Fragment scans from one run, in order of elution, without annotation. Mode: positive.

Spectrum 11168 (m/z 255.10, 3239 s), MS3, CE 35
237.0429/999
219.1160/71
211.0568/123
168.8735/27

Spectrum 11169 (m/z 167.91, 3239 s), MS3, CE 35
150.0290/912
140.1687/132
137.8976/280
127.1116/78
126.0368/999
122.2084/35
109.9755/705
84.0632/56

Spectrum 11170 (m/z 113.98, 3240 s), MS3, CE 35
95.8968/999

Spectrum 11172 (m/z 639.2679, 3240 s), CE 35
439.2889/999

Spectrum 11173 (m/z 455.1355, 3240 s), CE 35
437.1263/999
436.1742/417
272.9343/22
255.0078/524
254.1732/40
237.1017/56

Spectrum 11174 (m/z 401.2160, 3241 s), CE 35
385.1620/142
383.2320/999
363.0909/69
341.1058/444
320.2807/201
311.2438/294
292.1531/399
281.3147/177
272.9505/283
239.0350/116
200.9911/367
182.9644/468
165.2028/319
136.9500/105

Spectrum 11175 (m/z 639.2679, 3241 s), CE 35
622.2886/70
530.7328/27
490.3077/20
440.2173/999
439.2193/400

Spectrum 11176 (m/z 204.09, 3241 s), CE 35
186.0616/420
168.0146/999
162.0340/23
156.0584/251
150.0356/79
144.9760/26
143.9994/138
138.0112/326
126.9753/72
125.9253/242
113.9703/718
97.0361/21
95.9495/206
83.9378/27

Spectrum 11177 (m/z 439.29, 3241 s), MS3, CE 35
421.2652/205
256.7542/82
239.0631/999
221.0266/60
195.0446/26

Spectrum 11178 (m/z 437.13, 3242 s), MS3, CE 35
419.1576/220
409.0602/133
401.0929/24
375.1744/30
272.9548/35
255.0847/999
237.9366/49
237.0439/304
219.0957/52
211.0532/76

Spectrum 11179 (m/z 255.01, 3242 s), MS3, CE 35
236.9623/999
219.0601/34
211.0119/110
168.9442/40

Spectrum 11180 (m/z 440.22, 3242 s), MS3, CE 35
422.1579/311
256.9944/75
240.0879/999
239.1049/730
222.0757/25
195.2214/105

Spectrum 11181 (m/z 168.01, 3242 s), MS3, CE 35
149.8903/999
139.8817/84
137.9212/234
126.8778/86
126.0990/872
121.9979/129
109.8742/839
70.0007/57

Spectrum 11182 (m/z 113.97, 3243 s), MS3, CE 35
95.9165/999

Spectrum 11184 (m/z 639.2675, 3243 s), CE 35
439.1934/999

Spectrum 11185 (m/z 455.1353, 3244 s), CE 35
437.1302/999
436.1637/349
272.7875/46
255.0168/516
254.0791/29
237.1037/42

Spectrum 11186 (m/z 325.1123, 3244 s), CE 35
308.0340/21
307.1333/438
293.3213/20
288.9430/999
279.3474/31
271.0391/241
269.1878/622
268.0930/986
259.0060/109
258.2795/38
253.0437/169
235.0526/38
228.8365/25
222.8846/32
216.7561/75
213.0230/50
162.8277/114
160.8849/22
144.8358/39
126.9016/52

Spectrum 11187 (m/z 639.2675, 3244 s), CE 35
622.3146/68
620.0475/22
604.0994/35
596.5760/24
550.1758/26
489.4540/34
475.2123/25
454.1422/22
440.1813/999
439.2125/359
422.4172/61
199.8158/25

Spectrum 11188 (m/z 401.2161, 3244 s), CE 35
384.0674/142
383.3584/999
382.6985/100
365.3551/83
360.3966/41
357.2815/32
352.9036/32
341.1951/82
329.2634/31
311.1286/278
307.8667/31
303.3093/58
301.0511/80
266.9507/104
239.2302/346
227.2501/114
201.0203/630
183.0887/100
165.0817/54
155.1198/79
146.9324/72
137.0478/70

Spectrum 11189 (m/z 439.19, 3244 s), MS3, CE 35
421.2269/272
257.0174/62
256.4174/37
239.0554/999
221.0337/55
195.1073/26

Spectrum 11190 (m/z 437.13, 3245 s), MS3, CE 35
419.1762/140
375.1000/44
254.9999/999
236.9619/344
219.0117/31

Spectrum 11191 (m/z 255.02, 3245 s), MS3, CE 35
237.0406/999
219.0580/58
211.0265/69
208.9668/25
193.0342/33
168.9775/27
155.0608/26

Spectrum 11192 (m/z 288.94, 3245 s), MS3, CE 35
271.0399/999
261.4485/501
245.3492/88
206.8806/125
194.8384/55
181.0607/213
175.1262/87
162.6937/82
145.1475/185

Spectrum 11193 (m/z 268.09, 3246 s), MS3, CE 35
252.1365/67
212.1099/999
166.2341/25

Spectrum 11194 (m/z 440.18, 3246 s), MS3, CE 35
422.2182/421
349.8031/24
257.9038/45
256.8126/101
240.0713/999
239.0307/807
222.1372/60
195.1230/48

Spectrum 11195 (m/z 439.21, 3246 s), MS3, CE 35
422.3279/212
421.3033/198
256.8094/81
240.0813/286
239.0877/999
222.1839/43
195.0727/21

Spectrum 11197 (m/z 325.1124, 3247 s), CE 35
308.2336/22
307.1559/246
288.9306/999
280.8718/29
278.9991/43
271.1111/237
269.1454/571
268.1999/800
260.9897/30
259.7596/24
259.0876/120
255.0391/27
253.1939/52
229.0150/24
223.2585/24
212.0955/59
201.1572/30
199.1770/28
162.8255/92
144.9074/70

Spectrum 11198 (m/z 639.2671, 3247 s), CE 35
618.9880/83
580.4008/44
528.2911/35
440.3333/999
439.1777/376
373.3067/23

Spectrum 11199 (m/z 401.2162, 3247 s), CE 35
384.1823/67
383.2558/999
365.2509/276
355.2221/55
353.3580/69
341.3301/299
313.1834/67
311.2084/272
310.3629/48
308.9167/46
307.9987/42
297.3306/114
279.2433/94
270.0105/106
269.2827/185
257.2593/178
239.0787/96
203.2093/78
200.9692/446
185.0717/44
182.9950/205
165.1745/160

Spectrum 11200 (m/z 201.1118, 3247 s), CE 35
185.0617/22
184.0325/999

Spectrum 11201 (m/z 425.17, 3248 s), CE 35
407.1741/999
404.9633/27
387.3016/22

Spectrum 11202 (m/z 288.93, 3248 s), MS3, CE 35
253.4107/999
189.2943/549

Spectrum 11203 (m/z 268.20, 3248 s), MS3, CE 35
213.2449/38
212.0851/999

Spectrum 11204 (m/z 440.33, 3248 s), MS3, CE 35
422.2093/999
350.0942/247
240.0696/685
239.0676/740
220.9697/92
202.9591/88
196.2243/208
176.9095/98
149.1384/32

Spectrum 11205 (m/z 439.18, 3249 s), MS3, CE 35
422.2119/343
421.1785/414
257.8204/45
256.8790/176
240.0751/181
239.1128/999
220.9796/48
203.1205/36
195.0967/71

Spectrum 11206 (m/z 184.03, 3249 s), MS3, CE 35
166.0240/999
141.6853/49
138.0257/310
120.0539/69

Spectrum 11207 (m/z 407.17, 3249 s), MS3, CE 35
389.2203/999
386.8597/24
379.1984/192
371.3316/54
363.2121/27
361.1758/59
345.3034/386
309.4127/27
225.0750/29
146.9590/26

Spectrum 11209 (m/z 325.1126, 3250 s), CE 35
307.1089/250
288.9854/875
281.0822/24
279.2996/28
271.1524/252
269.2174/591
268.1085/999
263.0118/23
261.1415/25
258.8520/131
253.0323/50
241.0005/59
235.0792/20
229.1075/22
222.8347/29
216.9796/57
212.1806/40
180.9756/26
162.8378/82

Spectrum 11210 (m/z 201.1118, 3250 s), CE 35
185.0555/76
183.9372/999
170.1813/61
156.0615/30
142.0221/61

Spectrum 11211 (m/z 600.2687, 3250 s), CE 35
582.3948/57
499.0646/32
480.1330/38
455.1219/20
454.3925/834
452.2211/38
438.3612/999
436.4000/579
420.3174/188
400.1859/24

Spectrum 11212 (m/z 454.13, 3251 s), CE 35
436.2940/999
435.6933/235
408.2987/39
392.3051/35
255.1271/35
254.1272/35
253.1382/25

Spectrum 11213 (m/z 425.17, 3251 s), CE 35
407.2606/999
404.9903/50

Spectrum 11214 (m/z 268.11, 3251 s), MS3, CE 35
212.1519/999

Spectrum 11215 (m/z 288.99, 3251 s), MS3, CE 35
251.9037/436
234.9965/999
231.2956/349
211.1527/906
171.1546/556

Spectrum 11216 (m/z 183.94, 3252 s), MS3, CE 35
166.0897/999
156.1627/768
148.0267/211
144.4980/159
141.9086/406
140.0504/135
138.0499/334
136.8156/105
112.0851/279
96.8423/211

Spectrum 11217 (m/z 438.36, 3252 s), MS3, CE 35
421.2964/390
420.2257/162
292.3418/999
275.7241/41
275.1184/54
274.4012/41
261.3434/33
220.9498/78
217.9015/178
204.0954/924
175.9189/39
146.9141/121

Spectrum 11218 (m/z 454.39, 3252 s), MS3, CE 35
437.2960/542
308.3530/477
292.1753/999
237.3436/176
220.2362/363
217.9914/261
204.2585/158
162.9164/104
147.1866/196

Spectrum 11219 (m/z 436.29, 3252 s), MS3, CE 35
418.2516/999
408.1499/460
400.1468/113
392.2115/680
390.0508/105
374.2552/588
364.1606/118
356.2592/103
348.0573/89
346.0402/106
330.1223/37
314.1833/77
272.0786/131
256.0709/424
255.0426/166
253.9914/368
238.0694/164
236.8065/53
235.9490/283
219.9993/37
218.1778/33
209.9160/364

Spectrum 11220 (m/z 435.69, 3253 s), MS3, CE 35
418.1711/999
408.1782/435
400.2462/240
392.2492/820
390.1401/92
382.2752/75
374.1656/631
364.2237/120
356.0781/63
348.2098/205
346.2148/212
272.1888/70
256.1001/355
255.0704/297
254.0382/545
253.0681/325
238.0887/80
237.0981/61
236.1026/274
235.4229/129
210.0384/313
192.0738/165

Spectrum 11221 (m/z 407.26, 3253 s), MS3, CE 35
389.2208/999
379.3331/115
371.2403/71
363.0417/49
361.3142/36
345.3468/443
225.0616/21
147.0171/68

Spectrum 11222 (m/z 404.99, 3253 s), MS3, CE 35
386.9220/999
363.4771/370
356.9566/281
344.9857/929
327.2552/203
315.1321/485
285.0487/298

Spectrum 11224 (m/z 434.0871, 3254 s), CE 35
417.0033/42
415.9695/999
386.1180/97
375.0230/26
374.1579/27
356.0182/93
343.9690/348
338.1063/23
314.1680/307

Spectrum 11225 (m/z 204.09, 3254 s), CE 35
186.9438/50
186.0614/299
167.8900/999
155.9053/186
149.9974/75
145.0390/34
144.0368/90
137.8954/254
126.0151/168
113.9471/650
95.9154/165

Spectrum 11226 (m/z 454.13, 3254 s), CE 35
437.0582/33
436.0539/999
392.1763/48
254.0667/36
253.0287/22

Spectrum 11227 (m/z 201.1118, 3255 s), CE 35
183.9767/999
172.0726/30
170.1946/64
160.9161/69

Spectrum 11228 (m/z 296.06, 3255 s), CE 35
272.9023/118
255.0670/999

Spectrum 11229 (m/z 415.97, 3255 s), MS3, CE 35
398.3216/122
392.3045/30
386.1064/999
379.8107/48
367.9524/443
359.2997/58
350.0644/472
339.7780/93
338.4159/26
337.8094/30
314.1514/64
289.8537/35

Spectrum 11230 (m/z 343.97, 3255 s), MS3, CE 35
326.0301/999
307.1408/44

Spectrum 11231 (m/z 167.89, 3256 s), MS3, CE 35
150.1147/200
140.0661/93
137.9335/98
127.0683/104
125.9415/469
122.1253/99
110.0316/999
107.9707/26
98.0090/161
95.7954/32
84.1853/89

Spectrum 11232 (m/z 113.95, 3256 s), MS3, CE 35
95.9760/999

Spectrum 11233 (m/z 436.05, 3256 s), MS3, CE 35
418.2042/999
408.3799/138
399.9663/116
392.2728/894
390.1541/136
374.1656/335
364.1967/170
356.2766/150
348.2003/93
346.1710/109
322.4059/149
319.7782/189
284.6612/72
256.0840/457
255.1484/323
254.0452/588
238.1234/378
237.0206/131
236.0356/586
220.0577/67
209.8940/498
191.9024/103

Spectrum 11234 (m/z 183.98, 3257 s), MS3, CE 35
166.1400/999
137.9830/293
120.1299/157

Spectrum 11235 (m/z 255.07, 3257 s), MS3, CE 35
237.0384/999
219.0277/88
210.9505/81
192.8948/23
168.8585/22
154.8803/21

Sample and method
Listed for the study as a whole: food metagenome, blank sample
Acquired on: LTQ-FT (Thermo Fisher Scientific)
Sample: food: Honey; organism: food metagenome
Data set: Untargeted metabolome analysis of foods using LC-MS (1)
